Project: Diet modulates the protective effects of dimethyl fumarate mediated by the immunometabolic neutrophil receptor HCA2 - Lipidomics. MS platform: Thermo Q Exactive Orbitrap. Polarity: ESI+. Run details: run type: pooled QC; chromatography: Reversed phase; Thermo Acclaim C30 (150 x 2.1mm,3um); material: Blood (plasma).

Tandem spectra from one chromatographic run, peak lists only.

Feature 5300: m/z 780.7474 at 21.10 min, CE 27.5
strong (>30%): 82.8671 91.9492 91.9552 98.9316 136.0431 352.9732 643.5286

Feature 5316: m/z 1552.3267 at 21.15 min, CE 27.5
strong (>30%): 855.7439
medium (5-30%): 303.1169 577.5228 599.5071 700.2595 724.5370
weak (<5%): 137.3543 164.9614

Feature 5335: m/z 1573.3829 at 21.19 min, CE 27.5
strong (>30%): 127.1392 128.7427 144.3611 145.2090 237.0595 247.7826 277.7776 357.5889 474.2843 503.0950 511.9890 626.4371 813.6305

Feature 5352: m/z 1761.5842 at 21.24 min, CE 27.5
strong (>30%): 124.9325 160.2546 202.5573 229.8201 275.4802 276.4731 363.3582 664.0292 723.3329

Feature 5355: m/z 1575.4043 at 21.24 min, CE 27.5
strong (>30%): 289.3326 407.9381 456.2521 599.2601 603.5354 1107.8647 1351.9760
medium (5-30%): 111.2901 151.9826

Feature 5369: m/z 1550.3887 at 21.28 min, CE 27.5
strong (>30%): 152.7593 197.5216 201.8599 243.5190 265.4432 293.6060 481.2971 577.5238 578.5234 603.5391
medium (5-30%): 145.4655 191.2321

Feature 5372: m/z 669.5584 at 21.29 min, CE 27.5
strong (>30%): 91.9483 91.9543 301.2168 516.9396 669.5544
medium (5-30%): 82.9581 204.1867

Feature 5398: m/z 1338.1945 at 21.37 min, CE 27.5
strong (>30%): 369.3538 370.3558
medium (5-30%): 137.0409 189.9284 195.8160 209.9723 252.9264 472.4589 644.4409 716.3504

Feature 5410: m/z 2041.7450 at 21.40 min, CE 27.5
strong (>30%): 327.2298 695.5776 696.5813
medium (5-30%): 369.3533 370.3563 1522.4078
weak (<5%): 421.9330 507.6585

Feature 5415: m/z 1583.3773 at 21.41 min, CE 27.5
strong (>30%): 883.7686 909.7900 910.7944
medium (5-30%): 365.6254 599.5023 605.5547 606.5551 627.5386 628.5329 831.4204 884.7828 1069.7188 1526.0249
weak (<5%): 330.6284

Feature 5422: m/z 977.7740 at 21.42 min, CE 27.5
strong (>30%): 91.9506 909.7971
medium (5-30%): 80.0990 85.9683 104.8716 185.0115 334.1968 447.5460 547.4363 728.7262

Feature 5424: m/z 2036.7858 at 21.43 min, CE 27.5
strong (>30%): 142.0820 174.0346 174.1638 179.2160 264.0726 305.2694 502.2219 1830.3885
